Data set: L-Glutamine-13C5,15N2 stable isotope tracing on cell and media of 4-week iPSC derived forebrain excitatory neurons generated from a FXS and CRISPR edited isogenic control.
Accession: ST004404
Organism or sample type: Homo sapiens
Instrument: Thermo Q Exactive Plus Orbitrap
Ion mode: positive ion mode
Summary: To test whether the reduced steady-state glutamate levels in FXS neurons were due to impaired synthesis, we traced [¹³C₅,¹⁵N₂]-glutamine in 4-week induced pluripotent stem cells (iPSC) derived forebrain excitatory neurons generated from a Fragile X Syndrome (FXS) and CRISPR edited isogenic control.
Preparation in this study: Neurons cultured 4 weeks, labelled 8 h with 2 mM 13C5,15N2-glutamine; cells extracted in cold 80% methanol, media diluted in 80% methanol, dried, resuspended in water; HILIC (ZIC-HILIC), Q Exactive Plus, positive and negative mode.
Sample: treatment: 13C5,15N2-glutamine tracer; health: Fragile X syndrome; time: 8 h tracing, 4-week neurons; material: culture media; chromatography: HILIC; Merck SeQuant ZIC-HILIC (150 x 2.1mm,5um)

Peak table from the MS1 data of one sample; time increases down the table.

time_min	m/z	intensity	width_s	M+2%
9.22	139.098	3.7e4	9	-
9.22	466.021	3.7e4	7	-
9.22	238.180	3.6e4	9	-
9.22	383.218	3.6e4	17	-
9.24	283.046	7.1e5	14	-
9.24	305.027	2.5e5	13	-
9.24	249.045	1.9e5	16	-
9.24	424.065	8.4e4	10	-
9.24	457.926	5.3e4	13	-
9.24	129.055	4.2e4	22	-
9.24	108.045	3.9e4	29	-
9.27	379.936	3.4e5	17	-
9.27	422.979	1.6e5	13	-
9.27	474.123	8.6e4	14	-
9.27	81.071	6.0e4	69	-
9.27	567.969	5.3e4	9	-
9.27	475.120	4.3e4	10	-
9.29	469.106	4.3e5	13	-
9.29	502.945	2.6e5	12	-
9.29	524.927	1.2e5	12	-
9.29	545.987	1.1e5	10	-
9.29	309.087	8.8e4	29	-
9.29	311.101	5.9e4	49	-
9.29	318.130	4.5e4	39	-
9.29	166.123	4.4e4	32	-
9.29	173.165	4.2e4	16	-
9.29	260.011	3.3e4	10	-
9.31	481.885	2.4e5	16	-
9.31	439.903	8.2e4	17	-
9.31	149.060	8.1e4	42	-
9.31	205.004	5.3e4	52	-
9.31	338.076	4.8e4	20	-
9.31	220.082	4.5e4	25	-
9.31	114.105	4.0e4	9	-
9.31	96.056	3.6e4	19	-
9.31	88.058	3.5e4	20	-
9.34	459.903	6.9e5	14	-
9.34	599.836	9.4e4	12	-
9.34	186.113	6.2e4	49	-
9.34	239.106	4.7e4	17	-
9.34	503.866	4.3e4	13	-
9.34	188.092	3.4e4	14	-
9.36	235.093	4.6e4	17	-
9.36	204.008	4.1e4	10	-
9.36	135.081	3.7e4	16	-
9.36	75.058	3.1e4	12	-
9.39	519.870	9.6e4	16	-
9.39	373.911	6.6e4	55	-
9.39	288.084	5.5e4	10	-
9.39	259.957	5.0e4	14	-
9.39	244.033	4.9e4	16	-
9.39	228.171	4.6e4	7	-
9.41	433.887	2.0e5	22	-
9.41	300.984	1.4e5	27	-
9.41	263.124	7.1e4	13	-
9.41	395.877	6.2e4	10	-
9.41	116.011	5.4e4	13	-
9.41	316.961	4.8e4	23	-
9.41	97.029	4.7e4	14	-
9.41	216.123	4.3e4	16	-
9.41	209.190	3.7e4	20	-
9.41	108.056	2.9e4	12	-
9.43	336.894	6.0e5	24	-
9.43	98.985	3.8e5	17	-
9.43	140.011	3.0e5	16	-
9.43	196.961	1.0e5	14	-
9.43	155.011	4.9e4	10	-
9.43	168.123	4.4e4	16	-
9.43	187.144	3.2e4	10	-
9.46	144.982	7.4e5	232	-
9.46	335.074	1.5e5	16	-
9.46	476.827	1.1e5	19	-
9.46	243.027	1.1e5	20	-
9.46	556.794	8.7e4	16	-
9.46	654.770	7.2e4	20	-
9.46	353.921	6.2e4	12	-
9.46	109.029	6.1e4	13	-
9.46	658.741	5.6e4	14	-
9.46	573.820	5.5e4	17	-
9.46	212.165	4.9e4	16	-
9.46	184.133	4.5e4	26	-
9.46	203.184	4.1e4	12	-
9.46	275.935	3.9e4	10	-
9.46	183.113	3.9e4	6	-
9.46	186.149	3.9e4	12	-
9.48	149.060	7.0e4	7	-
9.48	283.019	6.8e4	16	-
9.48	74.099	6.4e4	23	-
9.51	146.980	3.4e5	116	-
9.51	396.861	1.5e5	20	-
9.51	304.079	7.3e4	14	-
9.51	178.086	4.7e4	38	-
9.51	168.102	4.7e4	20	-
9.51	151.071	4.2e4	13	-
9.53	438.843	5.7e5	24	-
9.53	276.155	2.2e5	13	-
9.53	209.059	1.0e5	27	-
9.53	152.071	9.9e4	55	-
9.53	212.091	9.6e4	26	-
9.53	220.118	7.4e4	111	-
9.53	256.928	7.1e4	40	-
9.53	180.138	4.0e4	10	-
9.55	223.075	4.9e5	14	-
9.55	461.919	1.9e5	26	-
9.55	460.824	1.9e5	22	-
9.55	234.185	7.6e4	72	-
9.55	284.961	5.6e4	24	-
9.55	178.108	4.8e4	24	-
9.55	174.113	4.7e4	65	-
9.55	226.180	3.8e4	33	-
9.58	172.144	2.1e5	16	-
9.58	131.082	2.1e5	16	-
9.58	137.108	4.9e4	82	-
9.58	237.164	4.9e4	30	-
9.58	89.060	4.8e4	101	-
9.58	182.118	4.3e4	6	-
9.58	200.238	3.6e4	29	-
9.60	319.072	2.3e5	14	-
9.60	578.776	9.1e4	27	-
9.60	293.098	8.6e4	37	-
9.60	215.103	4.9e4	10	-
9.60	448.065	4.8e4	12	-
9.60	383.218	4.6e4	16	-
9.60	381.952	4.4e4	16	-
9.60	601.851	3.8e4	16	-
9.63	358.876	1.9e5	39	-
9.63	135.092	5.1e4	17	-
9.63	314.269	4.5e4	33	-
9.65	324.059	1.2e5	14	-
9.65	498.809	8.3e4	32	-
9.65	183.113	4.7e4	17	-
9.65	186.197	4.5e4	16	-
9.65	75.094	4.5e4	56	-
9.65	195.113	4.2e4	30	-
9.65	163.087	4.0e4	12	-
9.65	197.092	3.9e4	27	-
9.67	83.061	7.7e5	132	-
9.67	357.934	1.9e5	61	-
9.67	414.884	1.9e5	43	-
9.67	447.068	1.9e5	14	-
9.67	389.132	1.1e5	17	-
9.67	219.005	1.0e5	14	-
9.67	140.053	7.7e4	14	-
9.67	456.840	6.4e4	42	-
9.67	212.087	6.3e4	26	-
9.67	173.129	6.3e4	20	-
9.67	243.074	5.6e4	14	-
9.67	193.108	5.0e4	6	-
9.67	170.081	4.5e4	65	-
9.67	132.115	4.3e4	14	-
9.67	123.081	4.3e4	23	-
9.67	108.045	4.3e4	6	-
9.67	228.171	4.3e4	19	-
9.70	179.093	7.1e4	75	-
9.70	121.076	6.0e4	13	-
9.70	286.958	5.1e4	55	-
9.70	273.037	4.3e4	13	-
9.72	187.108	5.7e4	191	-
9.72	430.862	4.7e4	32	-
9.75	303.048	7.8e4	14	-
9.75	461.188	5.5e4	16	-
9.75	208.170	5.3e4	71	-
9.75	345.087	4.5e4	19	-
9.75	115.089	3.9e4	30	-
9.75	232.170	3.9e4	13	-
9.77	584.089	1.6e5	17	-
9.77	418.843	6.9e4	56	-
9.77	165.102	5.8e4	74	-
9.77	258.243	4.3e4	10	-
9.77	129.055	4.0e4	9	-
9.77	244.033	3.7e4	9	-
9.79	529.971	2.3e5	17	22
9.79	422.036	1.6e5	17	-
9.79	589.045	8.7e4	16	-
9.79	186.016	5.5e4	12	-
9.79	114.105	5.0e4	36	-
9.79	108.056	5.0e4	33	-
9.79	215.158	5.0e4	84	-
9.79	200.128	4.7e4	77	-
9.79	178.134	3.7e4	12	-
9.82	198.028	6.7e5	14	-
9.82	406.006	1.4e5	16	-
9.82	220.010	8.5e4	14	-
9.82	423.033	7.8e4	12	-
9.82	159.100	4.9e4	77	-
9.82	216.123	4.4e4	14	-
9.82	187.144	4.0e4	12	-
9.84	405.010	3.8e5	17	-
9.84	570.999	2.4e5	17	17
9.84	436.866	8.1e4	52	-
9.84	309.227	5.4e4	59	-
9.84	164.092	4.7e4	65	-
9.84	240.143	4.7e4	14	-
9.84	127.123	4.6e4	30	-
9.87	337.172	1.6e5	13	-
9.87	139.098	1.0e5	32	-
9.87	585.088	9.3e4	13	-
9.87	553.061	8.1e4	22	-
9.87	567.970	6.9e4	12	-
9.87	97.029	5.6e4	17	-
